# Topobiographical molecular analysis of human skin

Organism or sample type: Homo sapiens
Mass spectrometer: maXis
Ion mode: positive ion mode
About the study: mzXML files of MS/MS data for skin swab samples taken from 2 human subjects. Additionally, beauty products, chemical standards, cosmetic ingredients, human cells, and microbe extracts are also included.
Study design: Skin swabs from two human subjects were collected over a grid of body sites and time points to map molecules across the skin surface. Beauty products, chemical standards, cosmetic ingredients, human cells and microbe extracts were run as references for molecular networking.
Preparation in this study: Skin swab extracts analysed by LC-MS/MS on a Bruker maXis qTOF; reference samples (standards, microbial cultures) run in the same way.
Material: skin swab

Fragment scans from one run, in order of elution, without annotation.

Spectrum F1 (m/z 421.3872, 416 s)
[114.1349,5]
[127.1444,6]
[133.0854,48]
[133.1280,5]
[143.0606,6]
[177.1123,13]
[183.2144,13]
[195.1194,10]
[239.1487,100]
[240.1524,16]
[248.1676,6]
[271.2643,5]
[345.0955,5]
[364.1850,6]

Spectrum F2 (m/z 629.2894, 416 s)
[128.9631,73]
[134.0909,70]
[147.9795,64]
[227.1379,73]
[249.1709,70]
[281.2426,85]
[296.2003,76]
[337.1102,82]
[355.1808,67]
[385.2113,100]
[473.1651,67]
[493.3034,67]
[592.2019,73]
[626.4825,79]

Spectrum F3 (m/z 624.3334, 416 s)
[105.0321,27]
[141.1113,16]
[163.0748,100]
[164.0806,14]
[221.1161,19]
[255.2309,21]
[320.1812,10]
[337.1053,66]
[338.1100,10]
[369.1345,19]
[427.1674,12]
[445.3691,15]
[620.4372,22]
[621.4433,21]

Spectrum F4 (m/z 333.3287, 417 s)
[105.0343,9]
[106.0321,3]
[107.0720,3]
[119.0464,3]
[127.1463,3]
[133.0843,14]
[133.1073,3]
[149.0334,3]
[149.0593,100]
[150.0601,10]
[151.0960,41]
[152.0966,7]
[163.0699,4]
[318.2488,3]

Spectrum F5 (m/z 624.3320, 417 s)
[105.0340,56]
[163.0763,100]
[164.0769,29]
[221.1131,21]
[222.1207,21]
[243.1352,14]
[255.2303,31]
[311.2556,14]
[337.1027,79]
[351.2500,12]
[369.1338,22]
[427.1768,13]
[427.3611,19]
[621.4414,21]

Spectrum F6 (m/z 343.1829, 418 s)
[105.0332,27]
[106.0356,4]
[162.9861,3]
[163.0755,100]
[163.1092,3]
[164.0779,13]
[165.0806,4]
[167.1060,3]
[265.1713,2]
[267.0069,2]
[324.2819,3]
[340.2155,2]
[340.7166,2]
[341.2467,2]

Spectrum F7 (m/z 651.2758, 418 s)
[117.0913,4]
[163.0750,4]
[202.0376,4]
[249.1835,4]
[297.2003,4]
[307.1919,7]
[335.1881,4]
[337.1039,100]
[338.1079,29]
[339.1070,4]
[365.1369,30]
[366.1405,6]
[403.1867,5]
[524.7121,4]

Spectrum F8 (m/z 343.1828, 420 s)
[103.0218,4]
[105.0341,74]
[106.0371,5]
[135.1196,5]
[143.9847,4]
[150.9839,4]
[163.0751,100]
[164.0762,13]
[212.2088,4]
[227.0719,4]
[285.0798,4]
[307.1872,5]
[324.2030,6]
[341.2775,5]

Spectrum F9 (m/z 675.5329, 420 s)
[122.0654,4]
[149.0576,4]
[163.0755,6]
[168.1072,3]
[175.1261,2]
[177.1121,3]
[337.1061,49]
[338.1086,12]
[343.1567,2]
[365.1357,100]
[366.1362,14]
[485.3254,3]
[666.9581,5]
[673.9562,3]

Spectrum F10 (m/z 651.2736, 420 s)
[105.0354,7]
[133.0821,7]
[163.0724,6]
[285.2745,10]
[337.1039,100]
[338.1064,15]
[339.1119,5]
[349.7744,5]
[365.1321,9]
[366.1300,8]
[386.8948,5]
[644.9472,11]
[645.4515,10]
[648.4333,8]

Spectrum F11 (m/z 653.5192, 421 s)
[124.0806,4]
[133.0851,5]
[311.2581,3]
[337.1047,100]
[338.1076,23]
[339.1078,4]
[354.2258,3]
[365.1342,15]
[366.1397,3]
[478.1383,3]
[644.9514,6]
[645.4467,4]
[651.2218,5]
[651.4260,3]

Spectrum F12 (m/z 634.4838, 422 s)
[102.0674,17]
[133.0849,28]
[144.0753,16]
[177.1104,19]
[311.2898,18]
[337.1024,23]
[622.9399,15]
[623.9254,14]
[625.4105,16]
[631.2450,21]
[631.4492,73]
[631.9518,100]
[632.4513,63]
[632.9529,19]

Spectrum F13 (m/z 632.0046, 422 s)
[133.0842,12]
[178.1111,9]
[261.1103,43]
[337.1010,28]
[338.1006,17]
[409.1229,33]
[410.1320,14]
[507.2027,27]
[508.2086,11]
[622.9333,10]
[623.4436,9]
[625.4291,10]
[629.2360,100]
[630.2364,80]

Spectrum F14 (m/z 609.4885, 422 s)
[133.0844,61]
[163.0750,100]
[177.1114,35]
[218.2377,29]
[221.1160,53]
[267.1446,40]
[289.1564,40]
[338.1065,30]
[395.3623,80]
[396.3784,45]
[411.3598,30]
[600.9161,55]
[601.4299,58]
[603.3997,64]

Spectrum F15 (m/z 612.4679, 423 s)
[102.0675,12]
[133.0847,32]
[177.1134,16]
[267.1542,15]
[333.1886,17]
[337.1006,15]
[395.3681,18]
[516.3117,13]
[600.9229,13]
[601.4222,42]
[609.4357,100]
[609.9386,97]
[610.4396,61]
[610.9433,18]

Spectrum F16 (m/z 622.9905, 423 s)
[105.0333,28]
[163.0750,100]
[164.0784,16]
[221.1177,9]
[311.2639,9]
[318.7102,9]
[337.1079,34]
[366.1350,14]
[369.1323,23]
[370.1294,12]
[450.1040,9]
[607.2551,20]
[621.3653,15]
[621.4238,13]

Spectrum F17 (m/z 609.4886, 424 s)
[133.0845,33]
[163.0759,33]
[221.1162,64]
[245.0270,21]
[267.1640,34]
[311.2826,26]
[395.3698,100]
[444.3272,23]
[488.9550,23]
[531.3835,26]
[600.9324,36]
[601.4302,28]
[607.3759,26]
[607.8644,31]

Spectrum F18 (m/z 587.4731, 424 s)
[102.0676,15]
[133.0858,31]
[146.0943,16]
[166.0873,15]
[177.1091,41]
[261.1335,15]
[333.1861,22]
[377.2245,26]
[578.9104,100]
[579.4135,55]
[579.9071,18]
[580.4157,16]
[581.3912,36]
[581.8900,26]

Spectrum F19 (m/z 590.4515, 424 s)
[131.0715,11]
[133.0839,35]
[166.0925,14]
[177.1146,13]
[337.1034,9]
[491.7903,11]
[578.9098,25]
[579.4093,27]
[579.9122,20]
[581.3875,24]
[587.4226,86]
[587.9263,100]
[588.4262,60]
[588.9237,30]

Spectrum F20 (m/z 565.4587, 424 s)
[133.0858,22]
[177.1093,11]
[333.1912,15]
[353.2143,10]
[419.2213,10]
[461.2614,12]
[556.8973,100]
[557.3973,90]
[557.9022,22]
[558.4031,10]
[559.3690,24]
[559.8751,22]
[560.8878,9]
[563.3989,10]

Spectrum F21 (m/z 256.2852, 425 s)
[115.9646,59]
[163.0742,100]
[163.1461,52]
[173.1480,50]
[186.9240,52]
[201.8624,43]
[211.0837,55]
[233.0670,43]

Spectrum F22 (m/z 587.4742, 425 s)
[102.0655,31]
[133.0844,100]
[213.1077,31]
[340.2484,33]
[411.3665,58]
[483.2692,33]
[509.4057,54]
[578.9017,56]
[579.4127,44]
[581.3658,31]
[581.9172,34]
[585.3370,43]
[585.3867,31]
[585.4621,35]

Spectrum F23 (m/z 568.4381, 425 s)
[133.0876,22]
[265.1573,8]
[285.2824,11]
[556.8972,31]
[557.4011,32]
[557.8954,18]
[558.4065,8]
[559.3764,26]
[559.8713,11]
[560.3758,9]
[565.4095,79]
[565.9127,100]
[566.4144,40]
[566.9111,14]

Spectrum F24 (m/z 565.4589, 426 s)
[95.0517,25]
[118.1046,24]
[133.0838,26]
[264.2105,27]
[267.1823,23]
[307.2689,28]
[365.1432,28]
[377.2190,33]
[413.2834,24]
[547.8743,24]
[556.8979,100]
[557.3987,68]
[557.9078,60]
[559.3776,38]

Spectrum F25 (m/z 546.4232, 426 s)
[133.0857,18]
[144.0730,8]
[337.1031,13]
[436.7747,9]
[534.8831,39]
[535.3890,49]
[535.8890,19]
[537.3600,17]
[537.8616,15]
[538.3645,13]
[543.3975,100]
[543.8996,93]
[544.3981,45]
[544.9014,15]

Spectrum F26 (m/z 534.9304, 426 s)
[102.0735,33]
[133.0860,100]
[177.1182,58]
[190.1178,32]
[210.1200,38]
[285.2861,43]
[295.6832,33]
[350.7730,33]
[370.7362,33]
[417.2354,37]
[436.7752,41]
[523.3401,37]
[532.3569,51]
[532.8356,56]

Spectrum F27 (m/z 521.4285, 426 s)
[102.0661,11]
[133.0849,22]
[177.1102,14]
[199.1232,7]
[229.8938,7]
[289.1620,10]
[414.7594,8]
[511.1201,7]
[512.8723,100]
[513.3729,96]
[513.8847,28]
[515.3490,51]
[515.8473,34]
[516.3548,12]

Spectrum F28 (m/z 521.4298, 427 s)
[133.0853,17]
[177.1117,10]
[254.1448,9]
[285.2744,9]
[414.7594,10]
[415.2624,7]
[417.2344,10]
[512.8713,100]
[513.3740,60]
[513.8766,21]
[514.3765,9]
[515.3506,45]
[515.8504,17]
[516.3495,7]

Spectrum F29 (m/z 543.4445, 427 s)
[112.0881,28]
[125.0978,30]
[177.1082,28]
[249.1866,28]
[250.1353,28]
[337.1108,47]
[491.8473,32]
[534.8876,100]
[535.3789,67]
[536.3857,46]
[537.3579,60]
[537.8673,36]
[538.3622,28]
[541.3694,28]

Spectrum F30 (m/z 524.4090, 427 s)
[133.0862,26]
[177.1155,9]
[377.2153,10]
[417.2424,9]
[512.8699,52]
[513.3695,56]
[513.8738,23]
[515.3506,35]
[515.8513,14]
[516.3506,9]
[521.3837,79]
[521.8885,100]
[522.3853,40]
[522.8931,10]

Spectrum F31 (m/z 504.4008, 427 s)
[133.0878,12]
[177.1144,12]
[210.1166,15]
[221.1381,25]
[243.1475,21]
[265.1639,19]
[395.2285,23]
[406.2469,12]
[493.3368,57]
[493.8366,38]
[494.3305,17]
[501.8490,100]
[502.3505,68]
[502.8500,40]

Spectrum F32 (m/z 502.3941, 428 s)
[133.0858,27]
[177.1138,19]
[377.2184,19]
[395.2236,30]
[490.8576,98]
[491.3582,80]
[491.8637,43]
[492.3575,15]
[493.3355,82]
[493.8364,74]
[494.3377,17]
[499.3716,95]
[499.8721,100]
[500.3725,45]

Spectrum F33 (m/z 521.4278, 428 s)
[102.0675,14]
[135.1035,14]
[233.0641,13]
[265.1584,15]
[267.1565,15]
[393.7900,15]
[406.7196,14]
[427.2777,14]
[468.8332,14]
[512.8677,100]
[513.3719,38]
[513.8801,20]
[515.3389,15]
[515.8483,32]

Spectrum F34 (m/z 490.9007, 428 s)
[133.0869,100]
[177.1149,59]
[221.1443,52]
[243.1500,64]
[254.1446,57]
[285.2781,61]
[318.1993,45]
[327.7569,75]
[384.2358,87]
[392.7551,48]
[419.2281,47]
[482.3457,81]
[482.8448,47]
[488.3954,52]

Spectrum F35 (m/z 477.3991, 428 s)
[102.0687,8]
[133.0856,16]
[177.1125,9]
[285.2820,7]
[330.2389,6]
[362.2202,10]
[370.7347,7]
[460.3330,7]
[468.8446,100]
[469.3465,40]
[469.8516,9]
[470.3388,8]
[471.3229,44]
[471.8274,23]

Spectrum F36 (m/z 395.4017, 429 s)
[119.0839,26]
[135.1142,24]
[145.1009,100]
[147.1144,26]
[151.1501,25]
[157.1017,52]
[159.1175,94]
[161.1302,22]
[173.1310,38]
[175.1478,22]
[187.1469,35]
[241.1939,26]
[275.2737,40]
[301.2930,22]

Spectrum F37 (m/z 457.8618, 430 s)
[133.0863,16]
[325.2850,15]
[333.1917,19]
[340.2118,25]
[351.1993,30]
[446.8327,92]
[447.3326,67]
[447.8338,29]
[449.3105,100]
[449.8116,61]
[450.3126,28]
[455.3480,39]
[455.8477,29]
[456.3472,16]

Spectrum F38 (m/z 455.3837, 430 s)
[102.0690,8]
[133.0858,18]
[177.1136,12]
[340.2086,20]
[340.7138,9]
[348.7209,8]
[351.2018,15]
[351.7052,8]
[446.8313,100]
[447.3328,69]
[447.8318,15]
[448.3357,9]
[449.3097,72]
[449.8111,35]

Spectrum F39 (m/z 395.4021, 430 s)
[131.0841,39]
[145.1025,82]
[147.1176,69]
[151.1428,58]
[159.1174,100]
[179.1828,42]
[195.1208,63]
[215.1819,67]
[241.1969,84]
[247.2429,57]
[275.2636,48]
[297.2586,43]
[378.3007,49]
[393.2720,39]

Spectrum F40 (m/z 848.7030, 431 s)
[117.0914,11]
[133.0900,17]
[149.1305,12]
[177.1105,17]
[241.2439,16]
[309.1855,13]
[309.2163,13]
[329.3043,33]
[336.7004,12]
[353.2119,18]
[371.2342,13]
[441.2668,16]
[831.6051,100]
[832.6102,33]

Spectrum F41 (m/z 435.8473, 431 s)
[133.0858,15]
[177.1121,17]
[232.1234,11]
[318.1963,21]
[318.6956,18]
[329.1899,23]
[340.2056,15]
[413.2591,14]
[424.8183,44]
[425.3189,53]
[427.2959,100]
[427.7980,70]
[428.2959,22]
[433.3325,20]

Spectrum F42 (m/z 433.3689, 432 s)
[277.0905,12]
[318.2101,17]
[326.7161,14]
[329.1881,59]
[343.0305,12]
[372.1544,15]
[416.8120,12]
[424.8207,92]
[425.3160,32]
[425.8176,37]
[426.8206,16]
[427.2976,100]
[427.7977,51]
[428.2904,13]

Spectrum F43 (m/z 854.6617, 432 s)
[98.1056,23]
[169.0780,24]
[169.0961,22]
[257.0501,24]
[265.1747,24]
[307.2537,22]
[339.1677,21]
[481.1086,24]
[519.3704,26]
[615.5798,25]
[694.4392,24]
[850.6332,100]
[851.6569,77]
[852.6441,27]

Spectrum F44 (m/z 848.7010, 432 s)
[105.0354,26]
[124.0216,26]
[133.0883,46]
[141.1150,27]
[177.1137,74]
[212.0092,25]
[323.1373,25]
[340.2155,34]
[475.1741,25]
[508.3276,26]
[831.5970,100]
[832.5989,33]
[832.6484,32]
[833.5965,36]

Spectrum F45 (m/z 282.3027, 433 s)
[109.1006,26]
[111.0800,27]
[114.0913,31]
[121.1008,30]
[139.1134,28]
[149.1306,30]
[156.1373,28]
[163.1529,32]
[170.1515,25]
[184.1699,45]
[247.2416,85]
[248.2423,54]
[265.2514,100]
[266.2577,25]

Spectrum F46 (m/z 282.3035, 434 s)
[109.1017,30]
[111.1163,25]
[114.0916,22]
[121.1011,27]
[123.1146,25]
[125.0971,29]
[142.1218,33]
[149.1339,32]
[156.1385,26]
[184.1674,34]
[212.2047,24]
[247.2425,78]
[248.2444,22]
[265.2543,100]

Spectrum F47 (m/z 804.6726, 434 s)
[117.0905,25]
[119.0204,21]
[163.0776,20]
[221.1387,42]
[285.2802,35]
[353.2214,18]
[365.1353,27]
[565.3138,21]
[591.3646,18]
[632.1455,19]
[761.4389,19]
[787.5790,100]
[788.5748,58]
[789.5802,24]

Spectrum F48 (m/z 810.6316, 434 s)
[125.0978,73]
[133.0890,73]
[137.1308,64]
[155.1037,64]
[165.1023,67]
[186.1557,97]
[338.0956,79]
[365.1374,67]
[595.2590,67]
[639.7916,67]
[717.9229,76]
[728.4879,67]
[806.6160,73]
[808.6111,100]

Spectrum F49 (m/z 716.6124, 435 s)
[117.0918,7]
[133.0855,22]
[177.1123,17]
[241.2534,7]
[265.1648,8]
[285.2776,15]
[286.2786,8]
[309.1906,12]
[329.3036,16]
[330.3056,10]
[503.3092,13]
[699.5263,100]
[700.5281,47]
[701.5307,15]

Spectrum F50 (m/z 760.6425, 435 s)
[133.0865,33]
[177.1131,19]
[177.1369,13]
[221.1345,16]
[265.1641,24]
[285.2792,15]
[329.2990,35]
[353.2214,20]
[365.1302,22]
[444.0981,16]
[449.2914,22]
[700.5405,18]
[743.5475,100]
[744.5612,51]

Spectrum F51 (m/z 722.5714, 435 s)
[126.1095,24]
[132.0886,30]
[155.1037,25]
[185.1155,26]
[232.8821,25]
[283.2636,30]
[352.2272,26]
[381.1116,34]
[504.3158,26]
[701.5341,40]
[718.5612,99]
[719.5627,100]
[720.4841,26]
[720.5655,57]

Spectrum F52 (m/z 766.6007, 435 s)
[112.0860,68]
[163.0802,91]
[228.0169,74]
[399.2921,71]
[485.4442,71]
[516.3074,68]
[525.2318,82]
[528.0332,82]
[528.3256,74]
[591.3317,68]
[749.7516,71]
[760.0485,71]
[762.5759,85]
[763.5835,100]

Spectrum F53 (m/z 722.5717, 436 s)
[149.0602,49]
[188.1057,45]
[359.2241,47]
[381.1070,100]
[384.1118,53]
[576.9641,47]
[579.7372,47]
[661.7315,49]
[671.4382,53]
[718.5616,88]
[719.4284,57]
[719.5613,49]
[719.9858,55]
[720.9706,92]

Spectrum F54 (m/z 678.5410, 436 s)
[133.0859,3]
[210.1172,2]
[337.1042,51]
[338.1066,8]
[365.1366,100]
[366.1395,18]
[367.1425,6]
[483.2606,3]
[657.5115,2]
[658.5036,4]
[674.5217,5]
[675.5439,6]
[676.5256,3]
[676.7291,3]

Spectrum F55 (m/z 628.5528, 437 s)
[133.0858,18]
[177.1116,17]
[178.1166,5]
[221.1364,7]
[265.1639,7]
[285.2798,14]
[309.1877,12]
[329.3038,9]
[330.3056,6]
[415.2516,16]
[567.4504,5]
[611.4722,100]
[612.4771,37]
[613.4747,10]

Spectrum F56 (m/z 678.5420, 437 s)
[300.1794,2]
[337.1044,59]
[337.1553,2]
[338.1094,11]
[339.1153,2]
[365.1359,100]
[366.1395,23]
[367.1433,5]
[629.5884,2]
[675.5309,4]
[676.9411,2]

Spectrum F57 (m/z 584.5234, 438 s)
[133.0852,12]
[177.1097,14]
[221.1387,9]
[265.1663,5]
[285.2779,16]
[287.2814,3]
[309.1877,4]
[329.3045,12]
[330.3079,5]
[371.2263,18]
[372.2265,5]
[567.4477,100]
[568.4453,31]
[569.4532,6]

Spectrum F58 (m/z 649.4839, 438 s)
[121.0636,3]
[149.0654,3]
[151.1525,3]
[186.1257,3]
[194.1385,4]
[286.9932,3]
[289.2103,3]
[307.2580,5]
[333.0584,4]
[337.1041,100]
[338.1062,18]
[339.1059,4]
[605.3839,4]
[647.4549,5]

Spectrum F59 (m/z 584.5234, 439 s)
[133.0863,16]
[177.1111,12]
[221.1388,9]
[265.1632,7]
[283.1751,3]
[285.2791,15]
[329.3045,8]
[330.3081,4]
[371.2270,13]
[372.2319,4]
[523.4166,6]
[567.4468,100]
[568.4499,30]
[569.4514,11]

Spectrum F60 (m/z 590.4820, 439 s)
[111.0402,76]
[112.0481,76]
[179.0418,82]
[198.1230,64]
[239.1433,64]
[280.2067,67]
[283.2702,94]
[284.2716,76]
[427.3105,70]
[454.1624,70]
[482.4130,67]
[565.1009,73]
[581.3899,82]
[588.4947,100]

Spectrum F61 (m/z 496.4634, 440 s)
[133.0851,12]
[177.1112,9]
[221.1355,3]
[239.1442,3]
[241.2460,3]
[283.1744,17]
[284.1766,3]
[285.2773,9]
[286.2796,7]
[329.3040,7]
[391.3400,3]
[479.3945,100]
[480.3989,25]
[481.3971,9]

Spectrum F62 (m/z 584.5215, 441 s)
[110.9774,21]
[133.0866,41]
[177.1086,25]
[187.0410,20]
[195.1178,19]
[245.1265,20]
[265.1649,19]
[283.2681,29]
[285.2763,43]
[329.3016,29]
[359.2430,20]
[376.1769,21]
[567.4522,100]
[568.4475,28]

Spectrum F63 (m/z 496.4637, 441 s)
[133.0857,12]
[177.1117,12]
[221.1378,2]
[283.1755,17]
[284.1782,3]
[285.2792,10]
[286.2824,3]
[329.3053,4]
[479.3941,100]
[480.3979,26]
[481.3999,4]

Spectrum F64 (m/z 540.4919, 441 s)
[117.0882,6]
[125.1334,6]
[133.0849,18]
[177.1114,10]
[197.2223,8]
[221.1371,6]
[222.1438,7]
[285.2809,14]
[286.2841,9]
[327.2007,12]
[329.3065,12]
[523.4208,100]
[524.4229,33]
[525.4224,10]

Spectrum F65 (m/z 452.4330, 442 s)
[133.0847,10]
[151.0974,4]
[177.1121,9]
[178.1226,3]
[197.2252,4]
[221.1444,6]
[239.1485,30]
[241.2543,3]
[285.2791,4]
[286.2831,5]
[370.2996,5]
[413.3745,3]
[435.3680,100]
[436.3718,26]

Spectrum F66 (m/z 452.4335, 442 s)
[133.0863,14]
[151.0959,3]
[177.1134,8]
[195.1220,2]
[197.2253,4]
[221.1398,3]
[239.1488,25]
[240.1521,3]
[285.2776,6]
[329.3041,7]
[347.3145,3]
[435.3679,100]
[436.3708,24]
[437.3757,4]

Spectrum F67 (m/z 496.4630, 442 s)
[133.0867,26]
[135.0965,7]
[177.1119,29]
[195.1240,6]
[197.2246,6]
[221.1400,13]
[283.1756,34]
[285.1794,5]
[285.2791,13]
[329.3051,9]
[435.3720,8]
[479.3953,100]
[480.3974,38]
[494.5716,5]

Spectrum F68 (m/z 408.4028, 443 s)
[107.0714,4]
[133.0860,20]
[151.0982,4]
[177.1107,11]
[195.1229,34]
[196.1248,4]
[197.2251,5]
[285.2777,10]
[303.2910,4]
[329.3030,3]
[391.3403,100]
[392.3451,28]
[393.3474,5]
[394.3554,4]

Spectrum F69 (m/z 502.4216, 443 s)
[151.0083,81]
[177.0944,77]
[207.1278,85]
[321.1318,73]
[348.1121,100]
[348.2012,81]
[413.3622,73]
[432.7816,81]
[465.8116,73]
[500.2779,69]

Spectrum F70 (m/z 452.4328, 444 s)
[133.0847,27]
[141.1598,13]
[177.1118,10]
[197.2228,16]
[218.1965,17]
[229.1469,10]
[239.1470,34]
[285.2769,13]
[329.3054,13]
[391.3457,10]
[401.1093,12]
[435.3694,100]
[436.3751,32]
[437.3665,11]

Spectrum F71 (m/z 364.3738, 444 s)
[105.0339,3]
[107.0686,8]
[113.1324,3]
[133.0850,13]
[151.0965,100]
[152.0996,7]
[163.0749,4]
[164.0753,4]
[197.2285,8]
[243.0981,4]
[285.2775,9]
[319.2746,3]
[347.3150,47]
[348.3223,10]

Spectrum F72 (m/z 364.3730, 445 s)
[92.9143,10]
[107.0713,16]
[133.0856,61]
[134.0910,13]
[141.1643,9]
[151.0964,100]
[152.0976,18]
[153.1010,9]
[241.2541,12]
[244.0968,10]
[285.2773,11]
[296.1697,10]
[347.3153,94]
[348.3164,27]

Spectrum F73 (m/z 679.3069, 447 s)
[146.0774,2]
[255.0615,2]
[337.1046,50]
[337.6548,2]
[338.1101,14]
[365.1361,100]
[366.1416,30]
[367.1425,4]

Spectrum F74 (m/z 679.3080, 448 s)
[337.1055,41]
[338.1078,5]
[365.1359,100]
[366.1392,24]
[367.1472,5]

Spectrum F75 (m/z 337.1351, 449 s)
[213.1512,77]
[234.9009,85]
[239.2324,73]
[308.9052,77]
[310.6864,100]
[335.1881,92]

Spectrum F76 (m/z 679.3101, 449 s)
[337.1063,39]
[338.1081,7]
[339.1057,3]
[365.1367,100]
[366.1386,17]
[367.1465,5]
[675.4417,2]

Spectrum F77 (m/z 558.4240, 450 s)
[210.1228,15]
[309.2781,100]
[310.2798,45]
[311.2912,14]
[366.1452,13]
[546.8799,26]
[547.3843,53]
[547.8922,18]
[549.3598,40]
[550.3613,24]
[555.3943,55]
[555.9005,71]
[556.3989,38]
[556.8904,18]

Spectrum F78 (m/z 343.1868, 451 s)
[102.1137,4]
[105.0340,29]
[106.0382,6]
[117.0698,3]
[147.1173,3]
[163.0755,100]
[164.0799,13]
[181.0826,3]
[261.1172,3]
[309.2091,4]
[316.0711,3]

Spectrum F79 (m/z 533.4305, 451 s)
[133.0821,9]
[177.1153,10]
[309.2797,100]
[310.2797,22]
[311.2890,12]
[353.3086,8]
[435.3686,14]
[452.3917,9]
[457.3521,15]
[524.8683,26]
[525.3757,20]
[525.8755,9]
[527.3515,24]
[527.8475,8]

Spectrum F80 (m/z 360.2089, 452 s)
[105.0334,41]
[106.0369,7]
[149.1306,2]
[163.0757,100]
[164.0776,28]
[165.0811,3]
[167.9913,2]
[254.2526,2]

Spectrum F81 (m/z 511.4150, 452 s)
[133.0857,22]
[177.1077,9]
[309.2791,100]
[310.2793,44]
[315.8063,11]
[435.3623,9]
[441.3632,10]
[491.3865,9]
[502.8599,43]
[503.3591,31]
[503.8676,14]
[505.3358,45]
[505.8349,21]
[509.3470,13]

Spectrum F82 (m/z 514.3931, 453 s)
[309.2787,100]
[310.2834,30]
[311.2892,15]
[435.3659,18]
[436.3772,17]
[502.8536,31]
[503.3576,26]
[503.8612,12]
[505.3312,63]
[505.8392,28]
[511.3716,19]
[511.8717,45]
[512.3714,11]
[512.8785,20]

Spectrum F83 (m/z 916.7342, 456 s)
[229.9191,8]
[246.9225,9]
[247.9315,10]
[309.2786,100]
[310.2845,16]
[311.2892,8]
[339.9457,9]
[454.9351,9]
[563.9684,8]
[566.9547,10]
[677.9688,18]
[678.9647,13]
[789.9942,14]
[901.6313,10]

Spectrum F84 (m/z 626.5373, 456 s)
[133.0854,8]
[173.1243,8]
[251.1235,9]
[265.1711,9]
[283.2616,100]
[284.2641,20]
[337.0989,13]
[364.2492,9]
[415.3356,13]
[480.2622,9]
[545.4011,11]
[547.4232,9]
[609.4600,24]
[610.4444,22]

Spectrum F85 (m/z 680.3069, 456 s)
[280.1498,2]
[337.1038,49]
[338.1077,9]
[365.1355,100]
[366.1402,17]
[367.1411,3]

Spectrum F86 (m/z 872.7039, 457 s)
[89.0608,5]
[119.0854,5]
[129.0940,4]
[135.1173,4]
[166.0769,5]
[209.0809,4]
[227.1469,4]
[309.2781,100]
[310.2835,10]
[311.2862,7]
[351.1940,5]
[413.2651,4]
[714.6180,5]
[855.5998,16]

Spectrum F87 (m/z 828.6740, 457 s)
[123.1154,5]
[134.0885,5]
[135.1158,7]
[157.1631,5]
[265.1583,5]
[272.1974,5]
[279.8173,5]
[309.2801,100]
[310.2825,32]
[337.1017,4]
[353.3107,7]
[551.2957,5]
[806.5388,4]
[811.5848,13]

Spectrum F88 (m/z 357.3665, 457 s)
[105.0338,35]
[109.1028,6]
[111.1156,6]
[153.1232,7]
[163.0748,100]
[163.1494,6]
[167.1436,6]
[177.1640,7]
[193.1973,7]
[205.1965,6]
[223.2019,5]
[251.2365,5]
[303.3028,13]
[321.3154,6]

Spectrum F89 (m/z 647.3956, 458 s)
[113.9761,14]
[142.9358,13]
[149.0609,11]
[239.0826,14]
[310.1556,10]
[333.2107,10]
[337.1024,100]
[338.1053,10]
[365.2517,9]
[437.3430,10]
[527.3885,19]
[528.3867,10]
[543.3950,9]
[602.4232,11]

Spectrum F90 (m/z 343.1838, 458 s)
[105.0338,41]
[123.1176,3]
[163.0745,100]
[163.1434,4]
[164.0796,11]
[249.1771,4]
[270.1772,3]
[282.0332,5]
[291.1896,3]
[313.2040,3]
[319.2177,4]
[331.2163,6]
[341.2333,4]
[341.3625,4]

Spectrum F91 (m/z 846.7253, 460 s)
[155.0813,41]
[173.1511,62]
[227.1288,58]
[231.1942,100]
[263.9681,47]
[295.8854,36]
[296.1728,36]
[353.0593,36]
[449.8252,39]
[529.9622,39]
[546.1677,39]
[829.6269,56]
[842.5719,42]
[844.6084,61]
